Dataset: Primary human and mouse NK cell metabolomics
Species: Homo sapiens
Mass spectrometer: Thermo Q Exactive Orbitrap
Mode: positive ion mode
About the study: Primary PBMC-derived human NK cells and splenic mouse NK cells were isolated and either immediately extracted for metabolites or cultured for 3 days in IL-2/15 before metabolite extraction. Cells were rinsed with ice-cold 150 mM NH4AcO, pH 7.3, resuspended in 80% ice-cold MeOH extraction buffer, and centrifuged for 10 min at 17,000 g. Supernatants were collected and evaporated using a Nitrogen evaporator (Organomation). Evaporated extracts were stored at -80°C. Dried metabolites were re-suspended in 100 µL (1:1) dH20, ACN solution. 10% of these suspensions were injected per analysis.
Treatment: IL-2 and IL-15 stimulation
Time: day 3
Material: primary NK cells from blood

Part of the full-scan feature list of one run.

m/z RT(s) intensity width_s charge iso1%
482.323 111 4.8e5 12 - -
496.339 114 3.6e7 12 1 27
522.355 114 4.2e6 9 1 31
520.339 114 2.2e6 12 - -
171.149 114 9.9e5 12 - -
230.248 114 9.3e5 9 - -
482.360 114 9.0e5 9 - -
510.355 114 6.2e5 12 - -
518.319 114 6.0e5 12 - -
540.330 114 5.1e5 12 - -
510.392 114 3.6e5 12 - -
560.328 114 3.2e5 12 - -
123.117 114 2.8e5 23 - -
155.106 114 1.9e5 27 - -
780.588 114 1.4e5 26 - -
383.217 114 1.3e5 126 - -
343.295 117 1.0e6 10 - -
273.091 117 4.0e5 10 - -
240.232 117 3.7e5 24 - -
352.115 117 3.7e5 10 - -
172.133 117 2.8e5 27 - -
135.101 117 1.9e5 16 - -
194.117 117 1.3e5 16 - -
195.123 120 7.9e5 10 - -
280.238 120 4.6e5 10 - -
239.139 120 3.5e5 13 - -
212.164 120 2.9e5 10 - -
167.107 120 1.7e5 19 - -
170.117 124 2.0e5 10 - -
267.145 124 1.5e5 17 - -
198.128 124 1.4e5 10 - -
104.071 127 2.3e5 138 - -
398.878 127 1.8e5 26 2 58
399.129 127 1.6e5 20 - -
212.084 127 1.2e5 36 - -
114.091 130 9.4e6 13 1 7
160.076 133 5.0e5 13 - -
151.096 133 1.2e5 26 - -
100.076 140 1.4e5 33 - -
181.072 143 1.1e5 19 - -
355.063 150 2.5e6 20 1 21
377.044 150 1.2e5 16 1 18
284.330 153 4.7e5 20 1 19
123.055 156 2.3e7 17 1 7
124.052 156 1.7e5 17 - -
167.093 159 7.6e5 27 1 8
144.982 159 5.2e5 17 1 5
123.051 159 1.5e5 13 - -
263.095 159 1.2e5 33 1 16
113.116 163 3.1e5 49 1 4
153.066 166 1.3e5 20 1 8
202.180 173 3.9e5 13 1 10
118.086 173 1.5e5 49 - -
121.040 176 1.5e5 33 - -
246.169 176 1.2e5 53 1 12
170.081 179 9.7e6 20 1 9
152.070 179 1.8e6 20 1 8
134.060 179 3.2e5 16 1 9
97.076 186 2.8e6 16 1 11
268.103 202 3.8e5 30 1 11
127.087 206 1.2e5 10 - -
183.076 209 1.9e6 30 1 9
222.085 209 1.5e6 30 1 8
155.081 209 3.4e5 33 1 8
150.112 209 1.5e5 13 - -
200.103 212 8.1e5 30 1 8
134.027 212 1.5e5 39 1 6
242.099 216 2.6e5 62 1 9
220.118 219 2.1e6 62 - -
136.062 219 2.0e5 23 1 5
114.066 229 2.1e6 23 1 4
210.133 229 2.7e5 26 1 9
221.121 229 2.0e5 59 - -
131.049 229 1.5e5 13 - -
103.055 232 9.3e5 13 - -
113.116 232 3.0e5 42 - -
328.138 232 2.8e5 30 1 18
310.128 235 2.0e5 26 1 17
168.069 238 1.2e5 191 1 7
113.116 242 2.9e5 37 - -
193.094 242 1.4e5 115 - -
166.093 242 1.2e5 27 - -
120.081 245 2.4e7 27 1 9
166.086 245 2.0e7 27 1 10
103.054 245 1.4e6 14 1 8
149.060 245 4.8e5 27 1 13
118.065 245 3.3e5 27 1 9
131.049 245 2.8e5 20 1 10
210.050 245 2.8e5 30 1 13
188.068 245 2.3e5 23 1 8
86.097 245 2.2e5 10 - -
88.076 245 1.6e5 14 - -
190.086 245 1.3e5 23 1 14
302.124 248 1.8e5 17 - -
137.046 255 1.3e7 20 1 5
159.027 255 9.1e5 27 1 6
294.154 255 7.8e5 37 1 12
276.143 255 6.1e5 40 1 13
138.043 255 1.6e5 23 - -
139.098 255 1.2e5 17 - -
